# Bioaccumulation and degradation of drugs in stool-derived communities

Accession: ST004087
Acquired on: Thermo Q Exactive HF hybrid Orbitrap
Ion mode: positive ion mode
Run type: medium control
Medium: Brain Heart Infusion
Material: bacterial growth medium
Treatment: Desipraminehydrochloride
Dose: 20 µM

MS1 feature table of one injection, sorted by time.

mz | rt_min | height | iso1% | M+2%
157.0004 | 0.63 | 2.8e6 | - | -
115.0504 | 0.63 | 2.6e6 | - | -
65.9940 | 0.63 | 2.3e6 | - | -
157.0473 | 0.63 | 1.6e6 | - | -
146.0601 | 0.64 | 4.4e6 | - | -
124.0758 | 0.64 | 4.2e6 | - | -
162.0775 | 0.64 | 3.0e6 | - | -
181.0971 | 0.65 | 2.5e6 | - | -
168.1019 | 0.65 | 2.0e6 | - | -
157.0234 | 0.65 | 1.8e6 | - | -
133.1054 | 0.65 | 1.2e6 | - | -
160.0969 | 0.65 | 2.9e6 | - | -
204.1232 | 0.65 | 2.7e6 | - | -
301.1183 | 0.65 | 1.3e6 | - | -
154.0863 | 0.66 | 4.3e6 | - | -
273.1808 | 0.66 | 2.6e6 | - | -
134.9564 | 0.66 | 1.5e6 | - | -
174.1125 | 0.66 | 1.0e6 | - | -
138.0914 | 0.67 | 3.9e6 | - | -
225.1235 | 0.67 | 1.7e6 | - | -
292.1035 | 0.67 | 1.4e6 | - | -
336.1667 | 0.67 | 1.0e6 | - | -
186.1124 | 0.67 | 9.5e5 | - | -
170.0813 | 0.67 | 9.3e5 | - | -
339.1374 | 0.67 | 3.5e6 | - | -
186.0761 | 0.67 | 1.9e6 | - | -
104.0709 | 0.67 | 1.1e6 | - | -
220.9760 | 0.68 | 1.8e6 | - | -
361.0480 | 0.68 | 1.1e6 | - | -
227.1390 | 0.69 | 4.5e6 | - | -
108.0447 | 0.69 | 2.2e6 | - | -
221.9678 | 0.69 | 1.3e6 | - | -
149.0710 | 0.69 | 3.3e6 | - | -
207.1856 | 0.69 | 2.3e6 | - | -
135.0553 | 0.69 | 1.2e6 | - | -
217.9773 | 0.70 | 2.8e6 | - | -
172.0969 | 0.70 | 1.6e6 | - | -
188.0917 | 0.70 | 1.5e6 | - | -
293.1133 | 0.70 | 8.8e5 | - | -
233.0956 | 0.70 | 8.7e5 | - | -
172.1332 | 0.70 | 6.5e5 | - | -
151.0867 | 0.70 | 5.1e5 | - | -
236.9627 | 0.70 | 4.8e6 | - | -
128.5139 | 0.70 | 2.2e6 | - | -
147.0074 | 0.70 | 1.6e6 | - | -
358.2334 | 0.70 | 5.7e5 | - | -
331.1379 | 0.72 | 5.5e5 | - | -
278.0145 | 0.72 | 5.1e5 | - | -
128.0708 | 0.72 | 2.4e6 | - | -
199.9753 | 0.72 | 1.5e6 | - | -
143.0816 | 0.72 | 6.7e5 | - | -
173.1285 | 0.73 | 4.6e6 | 13 | -
168.0631 | 0.73 | 2.9e6 | - | -
122.0966 | 0.73 | 2.9e6 | - | -
117.0059 | 0.73 | 2.0e6 | - | -
229.1547 | 0.73 | 1.9e6 | - | -
241.1699 | 0.73 | 1.8e6 | - | -
213.1023 | 0.73 | 1.5e6 | - | -
263.9989 | 0.73 | 1.3e6 | - | -
331.9152 | 0.73 | 1.3e6 | - | -
309.1557 | 0.73 | 1.1e6 | - | -
237.1234 | 0.73 | 1.0e6 | - | -
342.0749 | 0.73 | 1.0e6 | - | -
111.0919 | 0.73 | 8.1e5 | - | -
296.0692 | 0.73 | 7.5e5 | - | -
296.0329 | 0.73 | 6.0e5 | - | -
211.1442 | 0.73 | 5.3e5 | - | -
222.9718 | 0.73 | 4.8e5 | - | -
191.1391 | 0.73 | 4.8e5 | - | -
196.0969 | 0.73 | 4.6e5 | - | -
301.1757 | 0.73 | 4.6e5 | - | -
229.0119 | 0.73 | 4.5e5 | - | -
267.0427 | 0.73 | 3.8e5 | - | -
241.0271 | 0.73 | 3.8e5 | - | -
184.9856 | 0.74 | 3.5e6 | - | -
201.1234 | 0.74 | 1.7e6 | - | -
186.9810 | 0.74 | 1.5e6 | - | -
370.2337 | 0.74 | 1.4e6 | 19 | -
208.0969 | 0.74 | 1.3e6 | - | -
236.0952 | 0.74 | 1.1e6 | - | -
301.0482 | 0.74 | 8.5e5 | - | -
227.0112 | 0.74 | 8.1e5 | - | -
171.1492 | 0.74 | 7.7e5 | - | -
223.9885 | 0.74 | 7.7e5 | - | -
97.0400 | 0.74 | 6.1e5 | - | -
368.9026 | 0.74 | 5.5e5 | - | -
195.1129 | 0.74 | 5.1e5 | - | -
387.2029 | 0.74 | 5.1e5 | - | -
338.3418 | 0.74 | 4.6e5 | - | -
226.0120 | 0.74 | 4.5e5 | - | -
345.2215 | 0.74 | 4.2e5 | - | -
283.1653 | 0.74 | 4.1e5 | - | -
284.1605 | 0.74 | 3.7e5 | - | -
125.0792 | 0.74 | 3.6e5 | - | -
176.1182 | 0.74 | 3.5e5 | - | -
118.0653 | 0.74 | 1.6e6 | - | -
139.9879 | 0.74 | 1.4e6 | - | -
111.0205 | 0.74 | 1.1e6 | - | -
296.1352 | 0.74 | 8.9e5 | - | -
196.0581 | 0.74 | 5.8e5 | - | -
103.9560 | 0.74 | 3.5e5 | - | -
98.0604 | 0.75 | 4.8e6 | - | -
156.0656 | 0.75 | 3.6e6 | - | -
174.0761 | 0.75 | 2.2e6 | - | -
114.0552 | 0.75 | 2.0e6 | - | -
114.0916 | 0.75 | 1.5e6 | - | -
198.1126 | 0.75 | 1.1e6 | - | -
132.0657 | 0.75 | 6.8e5 | - | -
212.0917 | 0.76 | 6.5e5 | - | -
288.1344 | 0.76 | 6.4e5 | - | -
439.1322 | 0.76 | 6.3e5 | - | -
291.1551 | 0.77 | 1.7e6 | - | -
317.0302 | 0.77 | 1.3e6 | - | -
511.2553 | 0.77 | 1.1e6 | - | -
141.9834 | 0.77 | 6.7e5 | - | -
297.1446 | 0.77 | 3.4e5 | - | -
205.1700 | 0.77 | 4.4e6 | 15 | -
227.1543 | 0.77 | 4.3e6 | 15 | -
159.1129 | 0.77 | 1.5e6 | - | -
97.9691 | 0.77 | 1.4e6 | - | -
180.1019 | 0.77 | 1.1e6 | - | -
200.9957 | 0.77 | 9.9e5 | - | -
287.8887 | 0.77 | 8.2e5 | - | -
359.2653 | 0.77 | 7.4e5 | - | -
291.1344 | 0.77 | 6.7e5 | - | -
235.1077 | 0.77 | 6.6e5 | - | -
280.1810 | 0.77 | 5.4e5 | - | -
111.0556 | 0.77 | 4.5e5 | - | -
473.1165 | 0.77 | 4.3e5 | - | -
128.1071 | 0.77 | 4.2e5 | - | -
266.1499 | 0.77 | 4.1e5 | - | -
236.0529 | 0.77 | 3.7e5 | - | -
178.0862 | 0.77 | 3.6e5 | - | -
158.0813 | 0.78 | 2.0e6 | - | -
247.1078 | 0.78 | 9.4e5 | - | -
261.1447 | 0.78 | 9.2e5 | - | -
255.1340 | 0.78 | 9.0e5 | - | -
358.0568 | 0.78 | 7.9e5 | - | -
70.0656 | 0.78 | 7.2e5 | - | -
130.1592 | 0.78 | 6.1e5 | - | -
194.1037 | 0.78 | 5.9e5 | - | -
158.1540 | 0.78 | 4.8e5 | - | -
169.9774 | 0.78 | 4.1e5 | - | -
305.8994 | 0.78 | 4.0e5 | - | -
60.0450 | 0.79 | 3.3e6 | - | -
138.9953 | 0.79 | 3.2e6 | - | -
176.0918 | 0.79 | 2.3e6 | - | -
328.9153 | 0.79 | 1.8e6 | - | -
130.0864 | 0.79 | 1.7e6 | - | -
224.0116 | 0.79 | 8.9e5 | - | -
181.9882 | 0.79 | 8.0e5 | - | -
89.5072 | 0.79 | 6.9e5 | - | -
184.0969 | 0.79 | 6.7e5 | - | -
110.5220 | 0.79 | 5.7e5 | - | -
269.1134 | 0.79 | 4.8e5 | - | -
112.0760 | 0.79 | 3.5e5 | - | -
98.5123 | 0.79 | 3.2e6 | - | -
180.1582 | 0.79 | 1.4e6 | - | -
336.1896 | 0.79 | 8.0e5 | - | -
88.1125 | 0.80 | 4.5e6 | - | -
113.9639 | 0.80 | 1.8e6 | - | -
84.0812 | 0.80 | 1.6e6 | - | -
197.0922 | 0.80 | 1.5e6 | - | -
168.1132 | 0.80 | 1.2e6 | - | -
441.2707 | 0.80 | 1.0e6 | - | -
211.1263 | 0.80 | 1.0e6 | - | -
210.1125 | 0.80 | 7.7e5 | - | -
238.1074 | 0.80 | 7.7e5 | - | -
139.9633 | 0.80 | 4.8e5 | - | -
319.1401 | 0.80 | 4.4e5 | - | -
455.2868 | 0.80 | 3.9e5 | - | -
327.1548 | 0.80 | 3.9e5 | - | -
185.0969 | 0.81 | 4.2e6 | 11 | -
344.2181 | 0.81 | 1.9e6 | - | -
257.1496 | 0.81 | 1.9e6 | - | -
110.0651 | 0.81 | 1.7e6 | - | -
271.1651 | 0.81 | 1.1e6 | - | -
245.1497 | 0.81 | 1.0e6 | - | -
280.0429 | 0.81 | 9.3e5 | - | -
192.0689 | 0.81 | 8.2e5 | - | -
281.2013 | 0.81 | 7.8e5 | - | -
493.2657 | 0.81 | 7.0e5 | - | -
234.1338 | 0.81 | 6.8e5 | - | -
425.9713 | 0.81 | 5.9e5 | - | -
171.1129 | 0.81 | 4.4e5 | - | -
123.0967 | 0.81 | 4.2e5 | - | -
241.1180 | 0.81 | 3.9e5 | - | -
153.1022 | 0.81 | 3.6e5 | - | -
140.9618 | 0.81 | 3.3e5 | - | -
321.0693 | 0.81 | 1.3e6 | - | -
423.1024 | 0.81 | 1.1e6 | - | -
285.1443 | 0.81 | 4.1e5 | - | -
252.1342 | 0.81 | 4.0e5 | - | -
437.1167 | 0.82 | 1.4e6 | 28 | -
464.1279 | 0.82 | 6.1e5 | - | -
396.2130 | 0.82 | 5.0e5 | - | -
478.1429 | 0.82 | 4.3e5 | - | -
148.0605 | 0.82 | 4.0e5 | - | -
267.2678 | 0.83 | 4.5e6 | 19 | -
113.0347 | 0.83 | 1.0e6 | - | -
340.0591 | 0.83 | 9.8e5 | - | -
129.0660 | 0.83 | 7.9e5 | - | -
119.0898 | 0.83 | 3.5e5 | - | -
159.9692 | 0.83 | 2.1e6 | - | -
299.0328 | 0.83 | 1.9e6 | - | -
268.4126 | 0.83 | 1.9e6 | - | -
265.9666 | 0.83 | 1.8e6 | - | -
266.1655 | 0.83 | 1.5e6 | - | -
269.1861 | 0.83 | 1.5e6 | - | -
193.0890 | 0.83 | 1.4e6 | - | -
194.0971 | 0.83 | 1.1e6 | - | -
113.1075 | 0.83 | 6.7e5 | - | -
266.1778 | 0.83 | 6.4e5 | - | -
140.9958 | 0.83 | 6.3e5 | - | -
95.0607 | 0.83 | 5.4e5 | - | -
265.9582 | 0.83 | 5.2e5 | - | -
269.4233 | 0.83 | 5.1e5 | - | -
192.0769 | 0.83 | 5.1e5 | - | -
267.1017 | 0.84 | 4.5e6 | - | -
267.1585 | 0.84 | 4.0e6 | - | -
67.0464 | 0.84 | 3.5e6 | - | -
197.1108 | 0.84 | 2.6e6 | - | -
236.1435 | 0.84 | 2.5e6 | 26 | -
180.9898 | 0.84 | 2.1e6 | - | -
195.1049 | 0.84 | 1.1e6 | - | -
187.1076 | 0.84 | 7.5e5 | - | -
294.0539 | 0.84 | 6.7e5 | - | -
268.4207 | 0.84 | 6.1e5 | - | -
265.1704 | 0.84 | 6.0e5 | - | -
89.1158 | 0.84 | 4.8e5 | - | -
305.1129 | 0.84 | 4.8e5 | - | -
194.0924 | 0.84 | 4.1e5 | - | -
67.2974 | 0.84 | 3.9e5 | - | -
285.0167 | 0.85 | 1.4e6 | - | -
480.1543 | 0.85 | 1.0e6 | - | -
268.2060 | 0.85 | 1.5e6 | - | -
466.1407 | 0.85 | 1.1e6 | - | -
218.1541 | 0.85 | 3.9e5 | - | -
326.0433 | 0.86 | 1.2e6 | - | -
254.1501 | 0.86 | 7.4e5 | - | -
229.1313 | 0.86 | 5.0e5 | - | -
337.1395 | 0.86 | 4.5e5 | - | -
369.0858 | 0.86 | 4.5e5 | - | -
109.0226 | 0.86 | 4.1e5 | - | -
142.9911 | 0.86 | 3.4e5 | - | -
157.0972 | 0.87 | 4.6e6 | - | -
99.0556 | 0.87 | 2.5e6 | - | -
118.0653 | 0.87 | 1.9e6 | - | -
268.1664 | 0.87 | 1.3e6 | - | -
398.0217 | 0.87 | 1.3e6 | - | -
115.0868 | 0.87 | 1.3e6 | - | -
477.2434 | 0.87 | 1.1e6 | - | -
280.0375 | 0.87 | 9.9e5 | - | -
105.0702 | 0.87 | 9.2e5 | - | -
266.0904 | 0.87 | 8.3e5 | - | -
139.0866 | 0.87 | 5.5e5 | - | -
180.1017 | 0.87 | 4.1e5 | - | -
255.1703 | 0.87 | 3.8e5 | - | -
579.1423 | 0.87 | 3.6e5 | - | -
152.1300 | 0.87 | 3.5e5 | - | -
136.0618 | 0.87 | 4.2e6 | - | -
328.0589 | 0.87 | 1.5e6 | - | -
252.1492 | 0.87 | 1.4e6 | - | -
245.0949 | 0.87 | 1.1e6 | - | -
509.1807 | 0.87 | 1.0e6 | - | -
74.5233 | 0.87 | 8.4e5 | - | -
481.1383 | 0.87 | 7.6e5 | - | -
125.1074 | 0.87 | 7.5e5 | - | -
141.1022 | 0.87 | 6.6e5 | - | -
223.1807 | 0.87 | 6.5e5 | - | -
209.1285 | 0.87 | 6.3e5 | - | -
313.1431 | 0.87 | 5.9e5 | - | -
284.1010 | 0.87 | 5.2e5 | - | -
142.1228 | 0.87 | 4.1e5 | - | -
114.0552 | 0.88 | 2.6e6 | - | -
116.1436 | 0.88 | 1.6e6 | - | -
751.3064 | 0.88 | 3.6e5 | - | -
112.0181 | 0.88 | 3.6e5 | - | -
323.0799 | 0.89 | 1.9e6 | - | -
279.1333 | 0.89 | 6.2e5 | - | -
74.5246 | 0.89 | 5.9e5 | - | -
110.5220 | 0.89 | 4.6e5 | - | -
149.0234 | 0.89 | 3.3e5 | - | -
213.1233 | 0.89 | 4.7e6 | 11 | -
243.1486 | 0.89 | 3.6e6 | - | -
170.0812 | 0.89 | 1.9e6 | - | -
470.2615 | 0.89 | 1.8e6 | - | -
257.1646 | 0.89 | 1.6e6 | - | -
455.2611 | 0.89 | 9.2e5 | - | -
539.2393 | 0.89 | 6.9e5 | - | -
491.2587 | 0.89 | 5.6e5 | - | -
183.0951 | 0.90 | 3.4e6 | - | -
131.0816 | 0.90 | 1.6e6 | - | -
524.1800 | 0.90 | 1.3e6 | - | -
267.1542 | 0.90 | 1.3e6 | - | -
233.1033 | 0.90 | 8.6e5 | - | -
375.0677 | 0.90 | 4.1e5 | - | -
79.0260 | 0.90 | 3.8e5 | - | -
195.1128 | 0.90 | 3.8e5 | - | -
177.1386 | 0.91 | 9.6e5 | - | -
202.1227 | 0.91 | 7.8e5 | - | -
238.1183 | 0.91 | 5.5e5 | - | -
92.0373 | 0.91 | 4.7e5 | - | -
274.1185 | 0.91 | 8.2e5 | - | -
127.0503 | 0.91 | 6.8e5 | - | -
469.2767 | 0.91 | 4.8e5 | - | -
338.0799 | 0.92 | 2.7e6 | - | -
119.0898 | 0.92 | 4.0e5 | - | -
282.1199 | 0.93 | 1.8e6 | - | -
196.1123 | 0.93 | 8.5e5 | - | -
234.1278 | 0.93 | 4.7e5 | - | -
383.1012 | 0.93 | 3.5e5 | - | -
226.0120 | 0.93 | 3.4e5 | - | -
67.0476 | 0.94 | 2.2e6 | - | -
238.1336 | 0.94 | 1.9e6 | - | -
201.9909 | 0.94 | 1.4e6 | - | -
677.4388 | 0.94 | 1.4e6 | 31 | -
195.1046 | 0.94 | 1.3e6 | - | -
379.1061 | 0.94 | 8.8e5 | - | -
144.0809 | 0.94 | 7.6e5 | - | -
527.3051 | 0.94 | 7.2e5 | - | -
215.0698 | 0.94 | 6.5e5 | - | -
328.1769 | 0.94 | 5.0e5 | - | -
337.0958 | 0.94 | 4.5e5 | - | -
208.1171 | 0.94 | 4.2e5 | - | -
137.0001 | 0.94 | 3.4e5 | - | -
61.0402 | 0.94 | 4.4e6 | - | -
508.3284 | 0.94 | 8.4e5 | - | -
196.1079 | 0.94 | 5.3e5 | - | -
199.0870 | 0.94 | 5.0e5 | - | -
266.0514 | 0.94 | 4.6e5 | - | -
160.9645 | 0.94 | 4.0e5 | - | -
148.0605 | 0.94 | 3.9e5 | - | -
67.2974 | 0.94 | 3.3e5 | - | -
103.1314 | 0.95 | 8.7e5 | - | -
249.1349 | 0.95 | 8.0e5 | - | -
483.2929 | 0.95 | 6.0e5 | - | -
299.0329 | 0.95 | 6.0e5 | - | -
262.1302 | 0.95 | 4.6e5 | - | -
342.0749 | 0.96 | 8.7e5 | - | -
326.0435 | 0.96 | 8.0e5 | - | -
538.1957 | 0.96 | 6.4e5 | - | -
280.0379 | 0.96 | 4.1e5 | - | -
259.1653 | 0.96 | 9.3e5 | - | -
175.1231 | 0.96 | 5.6e5 | - | -
481.1383 | 0.96 | 4.3e5 | - | -
64.0163 | 0.96 | 3.6e5 | - | -
204.0868 | 0.97 | 3.5e6 | - | -
261.1271 | 0.97 | 3.1e6 | - | -
210.1143 | 0.97 | 9.0e5 | - | -
285.0169 | 0.97 | 8.1e5 | - | -
192.0880 | 0.97 | 7.3e5 | - | -
202.1076 | 0.97 | 7.2e5 | - | -
164.0706 | 0.97 | 5.2e5 | - | -
168.0656 | 0.97 | 4.8e5 | - | -
116.0708 | 0.97 | 3.0e6 | - | -
294.1186 | 0.97 | 2.6e6 | - | -
226.0687 | 0.97 | 1.5e6 | - | -
515.1803 | 0.97 | 1.0e6 | 30 | -
493.1482 | 0.97 | 6.7e5 | - | -
283.1086 | 0.97 | 6.5e5 | - | -
162.0762 | 0.97 | 5.3e5 | - | -
270.0948 | 0.97 | 4.3e5 | - | -
204.1231 | 0.98 | 3.2e6 | - | -
182.0813 | 0.98 | 2.6e6 | - | -
209.1650 | 0.98 | 1.7e6 | - | -
244.1527 | 0.98 | 1.1e6 | - | -
315.0637 | 0.98 | 1.0e6 | - | -
258.0740 | 0.98 | 6.1e5 | - | -
271.1653 | 0.98 | 6.0e5 | - | -
485.2761 | 0.98 | 5.1e5 | - | -
265.1182 | 0.98 | 5.1e5 | - | -
313.1761 | 0.98 | 3.4e5 | - | -
249.1446 | 0.98 | 3.3e5 | - | -
190.1075 | 0.99 | 2.6e6 | 12 | -
505.2748 | 0.99 | 9.3e5 | 39 | -
129.0660 | 0.99 | 8.2e5 | - | -
151.0424 | 0.99 | 8.1e5 | - | -
163.0867 | 0.99 | 7.3e5 | - | -
223.1444 | 0.99 | 5.9e5 | - | -
265.0007 | 0.99 | 5.9e5 | - | -
120.0480 | 0.99 | 3.4e5 | - | -
455.2865 | 1.00 | 3.6e5 | - | -
537.2121 | 1.00 | 3.5e5 | - | -
280.1061 | 1.00 | 1.8e6 | - | -
287.2079 | 1.00 | 1.5e6 | 17 | -
414.0961 | 1.00 | 1.0e6 | - | -
269.1496 | 1.00 | 7.8e5 | - | -
60.5369 | 1.00 | 7.7e5 | - | -
133.0319 | 1.00 | 6.9e5 | - | -
413.1124 | 1.00 | 6.2e5 | - | -
455.1228 | 1.00 | 5.2e5 | - | -
254.1502 | 1.00 | 4.5e5 | - | -
314.2076 | 1.00 | 3.8e5 | - | -
197.1286 | 1.01 | 3.0e6 | - | -
169.0795 | 1.01 | 2.5e6 | - | -
154.9903 | 1.01 | 2.1e6 | - | -
85.0401 | 1.01 | 1.2e6 | - | -
174.0762 | 1.01 | 7.7e5 | - | -
249.1235 | 1.01 | 7.4e5 | - | -
